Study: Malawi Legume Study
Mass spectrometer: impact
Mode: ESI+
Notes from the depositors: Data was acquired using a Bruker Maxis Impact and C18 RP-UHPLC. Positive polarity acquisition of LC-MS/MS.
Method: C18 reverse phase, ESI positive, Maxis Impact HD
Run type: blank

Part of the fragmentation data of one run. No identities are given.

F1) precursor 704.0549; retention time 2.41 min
84.9110 5
185.9472 5
328.9588 5
370.4379 5
376.8594 5
395.9730 5
422.8976 5
449.5328 5
460.3523 6
529.2557 5
543.3375 5
558.6286 7
566.0236 6
585.4265 5
597.9624 5
602.0259 11
603.0284 6
610.9361 6
621.2888 5
622.0156 14
623.0016 6
623.0419 6
641.5023 5
643.9470 8
644.0099 100
644.8586 5
645.0147 17
645.8632 5

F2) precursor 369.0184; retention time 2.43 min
109.1046 36
124.9892 29
160.0059 29
167.9410 28
176.9346 42
180.0028 39
185.0034 49
199.9867 39
238.9320 40
247.9296 100
253.9306 36
279.9650 29
287.9377 43
288.9359 28
310.0129 36
316.9538 40
323.0398 53
334.9311 29
338.7863 36
348.7041 43
355.9175 29
359.2655 32
360.0146 62

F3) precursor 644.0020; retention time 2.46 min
120.9822 2
189.9389 3
214.8624 2
228.9721 2
265.9435 2
267.9310 3
312.9497 2
326.8738 2
334.0877 2
348.8845 2
354.9570 2
361.4288 2
396.9123 2
403.0542 2
425.9652 2
455.9896 5
459.9892 3
475.9993 2
484.0778 2
538.0133 2
539.0134 2
542.0095 3
593.7592 2
602.0221 8
612.1959 2
640.9980 13
641.5042 4
644.0093 100

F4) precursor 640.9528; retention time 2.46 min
186.1763 35
188.1267 19
206.9329 19
254.9247 18
393.9790 28
422.8869 22
423.9759 16
435.5345 21
446.9928 21
449.4802 19
478.9624 16
496.0978 25
506.9790 19
518.0027 21
522.9014 16
539.9439 17
540.0023 30
559.9160 22
560.8422 20
582.0064 22
584.0510 31
601.7692 17
601.9527 20
602.0184 100
602.0672 41
603.0096 17
617.9272 19
622.0340 53

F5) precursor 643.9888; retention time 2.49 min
120.9764 8
240.9354 8
245.9399 10
253.0444 11
271.9290 9
290.9294 9
318.9998 9
356.3324 9
407.8830 8
459.5446 8
460.9325 10
460.9655 10
481.9205 13
508.9187 8
530.9940 11
535.9455 10
540.0091 13
557.0117 8
562.0038 10
564.7845 9
582.0138 9
595.9955 8
602.0295 50
622.0400 15
639.1964 13
640.9307 8
641.0051 100
641.4979 33

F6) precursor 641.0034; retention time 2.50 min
152.9810 9
158.0125 10
186.9654 8
228.9981 9
245.9803 9
254.9202 8
270.9267 8
288.6893 10
290.0024 10
348.6562 14
395.9530 9
411.9777 8
412.9579 8
416.0028 10
436.8826 10
492.8457 10
498.3341 9
516.8251 9
518.0234 10
540.0071 10
546.8269 9
561.9984 21
602.0208 75
602.0767 10
603.9872 10
604.8627 10
622.0325 16
641.0056 100

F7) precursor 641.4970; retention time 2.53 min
125.9928 9
180.9725 10
275.1146 8
281.0829 7
305.9641 7
311.0041 9
371.9617 7
373.9634 12
399.7692 9
415.9440 7
424.8456 7
447.0326 12
499.9946 9
514.3898 7
515.8857 10
518.9997 8
530.9230 8
562.0099 8
563.0134 8
565.9450 8
588.4601 8
602.0182 100
603.0219 9
604.0072 14
605.0327 9
637.9767 10
638.9326 7
641.4943 26

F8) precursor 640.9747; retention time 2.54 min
217.0044 15
218.9597 16
228.1881 14
247.0057 15
289.9435 14
292.9255 13
297.9959 16
327.0208 21
330.0127 15
331.9506 17
339.1232 19
358.0196 14
371.9726 25
413.9898 19
415.9818 15
452.0378 20
479.9734 16
502.0034 19
502.4013 16
517.9972 22
518.8210 14
554.0154 16
582.0101 49
601.9764 19
602.0204 100
603.0198 23
631.5034 15
638.0021 25

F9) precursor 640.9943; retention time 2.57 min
125.9905 6
163.9802 6
234.8966 6
308.7264 8
331.9463 7
371.2074 6
414.8871 8
439.9647 7
500.9519 6
503.9691 6
534.7386 7
538.0060 14
540.0050 12
542.0104 11
553.4200 6
560.0409 7
562.0076 8
577.4548 8
580.8761 6
582.0228 11
602.0161 47
603.0401 10
603.9852 6
604.9841 7
611.9688 7
617.9653 10
622.0236 15
641.0026 100

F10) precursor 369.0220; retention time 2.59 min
83.0466 40
109.1017 37
125.1317 48
184.9724 52
236.9349 34
246.9187 88
246.9851 35
247.1482 42
247.9338 43
247.9909 43
254.9230 43
265.9437 100
268.3271 43
269.9495 43
297.9931 82
306.9984 38
307.9960 45
310.0037 35
311.9909 38
316.9305 38
338.0020 38
350.0092 42
351.0172 77
355.0034 49
355.9478 57
358.0081 49
360.0140 35
362.2190 35

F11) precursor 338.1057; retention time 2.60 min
159.1149 6
203.0665 10
219.0062 8
279.1159 9
280.8600 9
291.0224 7
296.9460 8
315.1559 7
315.9757 13
326.0187 9
335.2132 7
338.1073 100

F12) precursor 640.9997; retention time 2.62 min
243.9374 7
246.9228 9
259.0336 6
271.9809 6
328.6939 7
336.9620 6
381.9433 5
393.9820 5
398.9610 5
435.9871 5
470.2141 6
474.9179 5
475.8224 5
480.9157 6
502.1298 5
538.0062 8
542.0100 8
552.4479 5
574.8943 7
582.0077 8
595.0184 6
597.8776 5
602.0266 56
603.0201 17
617.9775 8
622.0325 8
637.9890 9
641.0026 100

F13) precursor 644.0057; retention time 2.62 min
185.9491 2
197.0222 2
224.9765 1
248.9118 1
289.1887 3
324.9240 2
350.9591 2
366.1313 2
373.9370 1
417.4760 2
438.9400 2
447.8848 2
456.0005 2
459.9857 2
540.9659 2
542.0319 2
562.0022 2
582.0129 2
602.0172 15
602.5454 2
603.0117 3
617.9761 2
622.0367 6
638.9747 2
641.0018 19
641.3134 2
641.5049 6
644.0094 100

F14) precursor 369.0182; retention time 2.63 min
86.0957 46
95.0822 49
135.1127 33
140.0668 33
156.0587 40
205.9602 36
212.9156 47
230.9242 38
245.9370 33
247.9363 47
270.9217 33
271.9339 35
284.9847 35
293.9256 33
297.9949 46
299.1956 42
300.9430 35
317.2069 56
320.9039 33
326.0237 40
337.7432 33
338.7371 41
339.6552 49
348.0087 35
353.0434 37
358.0035 51
358.2384 49
360.0087 100

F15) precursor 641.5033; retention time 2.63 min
186.9634 21
254.9230 9
256.9900 11
270.9703 11
289.9820 9
318.2830 10
324.2385 9
338.9069 10
349.0558 21
367.9164 15
386.9780 11
394.9526 10
415.3613 10
415.9797 21
419.9778 12
435.9799 12
465.0564 11
475.9967 15
497.9955 13
518.0062 16
521.4786 12
542.0046 21
562.0138 13
582.0157 36
602.0219 100
603.0239 42
622.0402 10
641.5043 36

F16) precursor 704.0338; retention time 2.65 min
87.0561 7
131.0009 9
179.0187 7
284.0731 7
292.8878 8
332.9421 7
333.9615 9
386.8839 8
408.8417 8
432.8778 7
447.8453 7
451.1756 10
474.9483 12
475.8412 6
504.8584 10
569.0148 9
576.4838 7
585.4104 10
587.6452 9
601.9813 9
602.0229 26
623.0564 7
638.5575 6
642.0259 8
644.0060 100
645.0178 20
649.9880 7
685.6125 8

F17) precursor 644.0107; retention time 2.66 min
183.9606 2
203.9542 3
238.8465 1
243.9427 2
246.9251 3
248.9835 1
263.9523 1
265.9474 2
287.9518 1
288.9305 1
312.9391 2
317.7238 1
327.0478 1
337.2138 1
395.9613 2
492.0055 2
502.6100 2
540.0114 2
541.5673 1
551.3765 1
562.0004 1
582.9568 2
598.9805 1
602.0252 9
622.0352 2
641.0000 24
641.5073 4
644.0110 100

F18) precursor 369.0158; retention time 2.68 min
123.1161 56
125.0322 50
148.1337 45
179.1909 52
180.9747 59
185.9523 45
198.9936 56
217.0028 48
227.0600 55
230.9247 42
231.0823 50
247.9339 45
265.9455 65
289.0028 48
291.9489 48
308.9464 45
310.8662 47
312.0453 52
331.1587 56
335.0066 45
338.9941 64
340.0062 56
340.8395 42
343.2346 42
345.9312 56
348.7481 100
358.0103 48
360.0103 68

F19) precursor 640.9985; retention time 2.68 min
203.9329 8
237.8911 8
247.9293 12
265.9560 9
297.9891 8
312.9212 9
340.0012 9
362.7847 8
367.9583 10
373.9370 8
379.1562 12
435.1155 7
436.4161 9
451.1605 8
455.9963 11
458.6905 9
464.9050 8
469.7870 9
477.9875 8
487.5510 8
489.9623 8
498.0078 11
519.1598 13
554.7143 9
582.0149 25
599.9492 8
602.0286 54
641.0026 100

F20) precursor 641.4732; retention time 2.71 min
183.9550 29
209.9777 20
255.0733 12
270.9225 17
288.0695 13
298.7133 13
301.8194 13
331.9437 13
355.9662 13
395.9572 16
398.9519 18
441.2769 13
455.9897 12
458.8079 11
459.9835 17
462.7497 14
518.0106 20
522.0022 19
540.0110 26
546.4056 16
560.4529 12
564.9439 15
570.1213 18
582.0249 18
582.4229 18
590.5488 18
602.0275 100
603.0272 49

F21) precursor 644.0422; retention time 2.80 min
107.0683 11
188.9621 10
206.8789 10
227.9553 13
228.9763 10
268.9111 10
280.9997 12
283.9457 15
299.0597 12
326.9888 18
331.2104 16
332.9368 12
333.0098 10
344.2792 10
360.8535 12
396.9037 9
427.9957 10
448.7320 12
455.9803 21
519.9957 17
523.4900 10
582.0516 11
602.0240 66
603.0356 12
639.9287 15
641.0015 100
641.5046 23
642.4932 10

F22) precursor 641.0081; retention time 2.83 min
143.9909 9
212.9156 9
246.8033 10
266.9156 9
285.9531 16
311.9477 10
316.9267 12
330.9358 11
331.9545 9
339.2172 8
340.9781 9
352.9432 9
363.0150 8
455.9891 12
471.8115 12
481.0117 9
508.3078 10
546.7447 14
558.7155 9
562.0140 11
573.0331 9
587.5109 9
599.9471 9
602.0240 98
604.0135 9
621.9996 14
623.0068 9
641.0068 100

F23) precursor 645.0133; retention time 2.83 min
125.9911 29
145.0191 20
193.0330 32
199.9875 24
204.9884 23
205.9594 21
244.9255 21
247.9356 22
255.9887 21
393.9393 24
395.9698 23
406.8614 19
446.7376 20
462.8862 21
472.8338 27
475.9895 21
517.9335 32
517.9978 21
527.8958 24
582.9646 21
601.0662 23
602.0232 41
603.0306 21
604.0243 19
641.5035 75
642.0308 20
643.4998 23
645.0112 100

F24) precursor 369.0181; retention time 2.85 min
152.9360 18
207.2183 24
207.9482 18
208.9445 18
221.9572 18
235.0328 19
243.9509 28
247.9301 34
257.8953 21
264.0703 22
298.9884 22
309.1133 23
316.7218 19
329.2231 22
329.7349 17
330.0063 18
337.9844 21
338.6608 41
338.6994 20
339.2144 22
345.0314 18
345.0886 19
347.1904 20
347.9898 21
349.0020 100
356.0949 33
358.0074 36
359.2529 20

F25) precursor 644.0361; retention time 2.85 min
165.0012 9
232.9243 9
234.2461 13
254.9274 11
290.8823 16
290.9227 13
345.4011 10
351.9617 13
358.9390 9
372.8808 9
416.8327 13
435.9715 15
473.8487 11
489.2129 11
490.0143 11
500.0021 12
522.0110 14
528.4683 12
561.8077 10
586.2921 12
587.2223 12
600.4875 9
602.0244 91
617.9771 15
622.0262 26
637.9089 14
641.0014 100
641.4908 45

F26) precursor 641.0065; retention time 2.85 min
177.0194 14
202.9959 18
211.9820 18
225.9355 17
276.9783 15
278.8688 16
293.9871 15
334.1352 16
339.0063 15
341.9979 18
349.9601 17
373.9378 15
393.9732 15
412.9341 18
433.0167 18
473.9188 20
478.8484 15
500.4281 15
518.0062 24
523.0041 18
529.6683 14
540.0024 15
562.0146 24
582.0145 19
602.0180 45
603.0234 19
605.3947 14
641.0057 100

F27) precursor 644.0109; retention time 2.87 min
217.0290 2
252.9581 2
261.0538 1
312.0351 2
354.1536 2
354.7696 2
393.9660 2
420.6879 2
422.4528 2
455.9920 2
488.7563 2
513.2079 2
542.0042 2
574.3856 2
577.9493 2
585.9611 2
588.5017 2
602.0162 10
602.1248 2
602.9766 2
603.0378 2
637.9403 2
639.9695 2
641.0070 22
641.5031 7
641.7415 3
642.0133 3
644.0128 100

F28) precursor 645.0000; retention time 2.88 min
107.0462 20
213.0166 27
246.0040 37
252.9369 30
265.9443 23
292.0347 23
299.9008 22
300.9889 20
314.9591 20
317.9197 23
334.9447 20
352.8498 26
356.8989 24
400.8527 20
427.0554 22
436.9660 24
440.2112 24
462.0642 33
470.7512 24
483.0219 31
483.2643 33
486.5609 25
540.9145 29
543.6349 36
586.8837 21
598.3514 49
613.7881 20
641.5018 100

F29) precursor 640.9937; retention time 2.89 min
105.0342 12
241.9771 15
245.9306 24
252.9844 14
254.9210 21
264.9339 13
268.9897 21
277.0786 20
288.8263 13
290.9021 13
307.9671 19
314.9428 11
346.0125 13
366.8453 13
393.9666 15
436.9834 12
443.4129 12
447.0767 15
495.9250 12
522.9863 12
538.0139 22
539.9937 19
561.3411 15
562.0269 22
602.0214 82
619.9766 18
622.0043 16
640.9976 100

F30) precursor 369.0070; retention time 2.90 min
101.0420 48
119.0854 38
133.0870 48
155.0096 44
178.9111 45
210.1436 56
233.9080 45
238.9398 45
249.8975 42
263.0920 41
277.0050 42
298.6773 47
318.9856 41
320.2275 58
323.9881 55
326.1408 39
327.6821 38
328.9970 59
338.9925 48
339.2222 83
340.0524 52
347.0131 44
348.0015 100
348.1684 38
358.0070 47
360.0132 88
